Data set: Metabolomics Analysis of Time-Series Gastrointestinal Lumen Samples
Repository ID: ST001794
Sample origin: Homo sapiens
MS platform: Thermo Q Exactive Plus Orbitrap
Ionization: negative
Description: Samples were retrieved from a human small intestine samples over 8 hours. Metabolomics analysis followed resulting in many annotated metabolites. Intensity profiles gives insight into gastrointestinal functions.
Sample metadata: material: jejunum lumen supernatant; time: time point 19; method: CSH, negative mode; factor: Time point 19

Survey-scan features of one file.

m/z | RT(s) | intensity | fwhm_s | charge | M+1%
226.053 | 673 | 8.0e4 | 5 | - | -
158.978 | 673 | 7.8e4 | 3 | - | -
454.993 | 673 | 6.2e4 | 5 | - | -
300.911 | 673 | 6.1e4 | 3 | - | -
306.955 | 673 | 6.0e4 | 3 | - | -
374.013 | 673 | 2.2e5 | 4 | - | -
262.926 | 673 | 1.3e5 | 11 | - | -
238.968 | 673 | 7.2e4 | 7 | - | -
282.975 | 673 | 6.7e4 | 5 | - | -
579.004 | 673 | 6.7e4 | 4 | - | -
225.110 | 673 | 6.2e4 | 11 | - | -
232.170 | 673 | 5.9e4 | 5 | - | -
400.981 | 673 | 5.7e4 | 5 | - | -
154.995 | 674 | 1.5e5 | 5 | - | -
455.048 | 674 | 1.4e5 | 5 | - | -
240.945 | 675 | 1.5e5 | 4 | - | -
227.201 | 675 | 1.4e5 | 6 | - | -
334.950 | 675 | 1.4e5 | 3 | - | -
198.974 | 675 | 8.0e4 | 16 | - | -
605.002 | 675 | 7.4e4 | 4 | - | -
278.938 | 675 | 6.8e4 | 9 | - | -
242.985 | 675 | 6.7e4 | 5 | - | -
294.178 | 675 | 6.6e4 | 5 | - | -
220.995 | 675 | 1.8e5 | 2 | - | -
218.962 | 675 | 7.4e4 | 5 | - | -
146.964 | 675 | 5.6e4 | 6 | - | -
140.984 | 676 | 4.1e5 | 26 | - | -
274.971 | 676 | 7.5e4 | 10 | - | -
352.977 | 676 | 1.7e5 | 3 | - | -
404.950 | 676 | 1.3e5 | 12 | - | -
396.970 | 676 | 1.3e5 | 10 | - | -
141.009 | 677 | 2.9e5 | 9 | - | -
391.148 | 677 | 7.0e4 | 4 | - | -
212.041 | 677 | 6.1e4 | 4 | - | -
166.992 | 677 | 5.8e4 | 5 | - | -
291.043 | 677 | 3.9e5 | 62 | - | -
137.026 | 677 | 2.9e5 | 7 | - | -
213.136 | 677 | 1.6e5 | 5 | - | -
359.030 | 677 | 1.5e5 | 28 | - | -
494.920 | 677 | 1.3e5 | 18 | - | -
286.911 | 677 | 7.8e4 | 13 | - | -
306.062 | 677 | 6.7e4 | 4 | - | -
262.926 | 677 | 6.6e4 | 5 | - | -
391.432 | 677 | 6.2e4 | 3 | - | -
564.988 | 677 | 6.0e4 | 6 | - | -
404.897 | 678 | 6.9e4 | 3 | - | -
174.991 | 678 | 6.1e4 | 4 | - | -
341.127 | 678 | 5.9e4 | 4 | - | -
590.938 | 678 | 5.8e4 | 3 | - | -
396.930 | 678 | 2.4e5 | 7 | - | -
508.935 | 678 | 1.8e5 | 8 | - | -
300.009 | 678 | 1.6e5 | 3 | - | -
212.047 | 678 | 1.5e5 | 8 | - | -
186.112 | 679 | 2.3e5 | 2 | - | -
440.948 | 679 | 2.3e5 | 4 | - | -
233.923 | 679 | 1.5e5 | 4 | - | -
246.980 | 679 | 1.2e5 | 15 | - | -
213.015 | 679 | 9.6e4 | 1 | - | -
705.551 | 679 | 8.6e4 | 5 | - | -
530.999 | 679 | 6.9e4 | 6 | - | -
159.977 | 679 | 1.0e5 | 32 | - | -
470.267 | 679 | 7.2e4 | 9 | - | -
382.914 | 679 | 6.6e4 | 6 | - | -
316.977 | 680 | 1.4e5 | 5 | - | -
328.983 | 680 | 6.0e4 | 5 | - | -
422.996 | 680 | 5.8e4 | 4 | - | -
212.926 | 680 | 2.6e5 | 13 | - | -
234.981 | 680 | 7.7e4 | 3 | - | -
388.957 | 680 | 6.7e4 | 4 | - | -
141.046 | 681 | 3.9e5 | 15 | - | -
211.928 | 681 | 1.5e5 | 3 | - | -
274.180 | 681 | 1.3e5 | 4 | - | -
198.974 | 681 | 7.9e4 | 4 | - | -
306.955 | 681 | 7.7e4 | 6 | - | -
129.054 | 681 | 7.5e4 | 12 | - | -
125.042 | 681 | 6.4e4 | 11 | - | -
282.251 | 681 | 5.7e4 | 5 | - | -
128.003 | 681 | 1.8e5 | 7 | - | -
456.016 | 681 | 1.5e5 | 10 | - | -
278.938 | 681 | 8.2e4 | 11 | - | -
116.024 | 681 | 6.2e4 | 4 | - | -
306.026 | 682 | 4.1e5 | 73 | - | -
482.985 | 682 | 2.1e5 | 4 | - | -
331.035 | 682 | 1.5e5 | 5 | - | -
300.912 | 682 | 6.2e4 | 3 | - | -
364.978 | 682 | 5.9e4 | 3 | - | -
213.022 | 682 | 8.7e4 | 2 | - | -
141.009 | 683 | 2.9e5 | 14 | - | -
277.027 | 683 | 1.9e5 | 2 | - | -
188.970 | 683 | 8.3e4 | 3 | - | -
394.287 | 683 | 2.5e5 | 7 | - | -
356.280 | 683 | 8.2e4 | 11 | - | -
533.405 | 683 | 7.6e4 | 5 | - | -
509.019 | 683 | 7.0e4 | 4 | - | -
396.970 | 684 | 1.4e5 | 7 | - | -
245.067 | 684 | 9.2e4 | 15 | - | -
466.972 | 684 | 8.4e4 | 12 | - | -
212.099 | 684 | 2.0e5 | 11 | - | -
212.052 | 684 | 1.9e5 | 4 | - | -
620.462 | 684 | 7.9e4 | 11 | - | -
185.046 | 684 | 7.5e4 | 6 | - | -
420.322 | 685 | 2.3e5 | 10 | - | -
176.982 | 685 | 2.0e5 | 5 | - | -
777.591 | 685 | 1.8e5 | 6 | - | -
445.353 | 685 | 1.5e5 | 13 | - | -
274.180 | 685 | 1.4e5 | 5 | - | -
619.019 | 685 | 1.4e5 | 9 | - | -
469.064 | 685 | 8.8e4 | 4 | - | -
578.415 | 685 | 7.4e4 | 6 | - | -
486.899 | 685 | 7.3e4 | 7 | - | -
469.264 | 685 | 3.5e5 | 44 | - | -
135.034 | 685 | 2.5e5 | 2 | - | -
933.724 | 685 | 2.4e5 | 5 | 1 | 72
297.152 | 685 | 1.7e5 | 4 | - | -
240.105 | 685 | 8.3e4 | 5 | - | -
1001.805 | 685 | 8.2e4 | 3 | - | -
159.977 | 685 | 7.8e4 | 3 | - | -
183.032 | 685 | 6.7e4 | 2 | - | -
450.313 | 686 | 2.4e5 | 5 | - | -
347.010 | 686 | 2.0e5 | 2 | - | -
365.266 | 686 | 1.9e5 | 3 | - | -
891.677 | 686 | 1.5e5 | 6 | - | -
294.179 | 686 | 7.3e4 | 9 | - | -
391.430 | 686 | 6.6e4 | 8 | - | -
493.356 | 686 | 6.3e4 | 6 | - | -
141.009 | 686 | 2.9e5 | 6 | - | -
157.010 | 686 | 1.8e5 | 8 | - | -
384.970 | 686 | 1.6e5 | 9 | - | -
412.965 | 686 | 1.4e5 | 5 | - | -
334.106 | 686 | 8.4e4 | 2 | - | -
441.033 | 686 | 7.6e4 | 9 | - | -
564.987 | 686 | 7.2e4 | 4 | - | -
255.153 | 686 | 7.0e4 | 8 | - | -
262.020 | 687 | 2.1e5 | 4 | - | -
212.048 | 687 | 1.6e5 | 3 | - | -
412.917 | 687 | 1.5e5 | 5 | - | -
209.066 | 687 | 6.5e4 | 4 | - | -
465.324 | 687 | 2.6e5 | 5 | - | -
256.082 | 687 | 2.1e5 | 4 | - | -
341.127 | 687 | 9.0e4 | 4 | - | -
274.971 | 687 | 7.4e4 | 4 | - | -
143.070 | 687 | 6.5e4 | 6 | - | -
126.091 | 688 | 2.6e5 | 7 | - | -
819.638 | 688 | 2.5e5 | 2 | 1 | 73
405.303 | 688 | 2.2e5 | 5 | - | -
383.174 | 688 | 1.6e5 | 3 | - | -
494.969 | 688 | 6.3e4 | 3 | - | -
490.983 | 688 | 6.2e4 | 3 | - | -
140.984 | 688 | 3.8e5 | 9 | - | -
135.034 | 688 | 2.3e5 | 4 | - | -
232.978 | 688 | 1.3e5 | 4 | - | -
545.013 | 688 | 8.3e4 | 9 | - | -
391.147 | 688 | 6.3e4 | 9 | - | -
368.246 | 688 | 3.7e5 | 52 | - | -
141.022 | 688 | 3.3e5 | 26 | - | -
508.984 | 688 | 1.9e5 | 8 | - | -
227.201 | 688 | 1.5e5 | 9 | - | -
215.081 | 688 | 9.0e4 | 5 | - | -
359.997 | 688 | 6.4e4 | 10 | - | -
413.002 | 689 | 3.8e5 | 52 | - | -
280.978 | 689 | 2.8e5 | 7 | - | -
359.152 | 689 | 2.0e5 | 7 | - | -
302.088 | 689 | 1.5e5 | 9 | - | -
530.998 | 689 | 1.4e5 | 5 | - | -
196.024 | 689 | 1.4e5 | 20 | - | -
509.020 | 689 | 7.3e4 | 3 | - | -
211.226 | 689 | 2.6e5 | 4 | - | -
445.220 | 689 | 1.8e5 | 5 | - | -
470.031 | 689 | 1.5e5 | 7 | - | -
495.005 | 689 | 1.4e5 | 5 | - | -
469.211 | 689 | 8.5e4 | 3 | - | -
128.003 | 690 | 1.8e5 | 4 | - | -
322.948 | 690 | 8.8e4 | 10 | - | -
375.178 | 690 | 7.3e4 | 5 | - | -
500.915 | 690 | 6.5e4 | 5 | - | -
416.953 | 690 | 1.4e5 | 7 | - | -
308.951 | 690 | 7.4e4 | 5 | - | -
156.943 | 690 | 7.2e4 | 4 | - | -
705.551 | 691 | 1.4e5 | 12 | - | -
146.023 | 691 | 1.3e5 | 8 | - | -
403.306 | 691 | 7.3e4 | 8 | - | -
240.105 | 691 | 7.2e4 | 8 | - | -
345.051 | 691 | 7.0e4 | 8 | - | -
129.974 | 691 | 6.6e4 | 4 | - | -
357.282 | 691 | 5.7e4 | 4 | - | -
141.024 | 691 | 1.2e5 | 7 | - | -
141.009 | 692 | 2.9e5 | 12 | - | -
256.956 | 692 | 1.7e5 | 3 | - | -
310.901 | 692 | 1.4e5 | 14 | - | -
400.981 | 692 | 8.7e4 | 5 | - | -
300.911 | 692 | 6.9e4 | 6 | - | -
248.996 | 692 | 1.9e5 | 7 | - | -
143.990 | 692 | 1.7e5 | 5 | - | -
919.707 | 692 | 1.5e5 | 8 | - | -
891.676 | 692 | 8.2e4 | 3 | - | -
466.972 | 692 | 1.3e5 | 3 | - | -
220.019 | 692 | 7.2e4 | 5 | - | -
409.290 | 692 | 7.1e4 | 2 | - | -
225.110 | 693 | 1.4e5 | 4 | - | -
214.012 | 693 | 5.7e4 | 7 | - | -
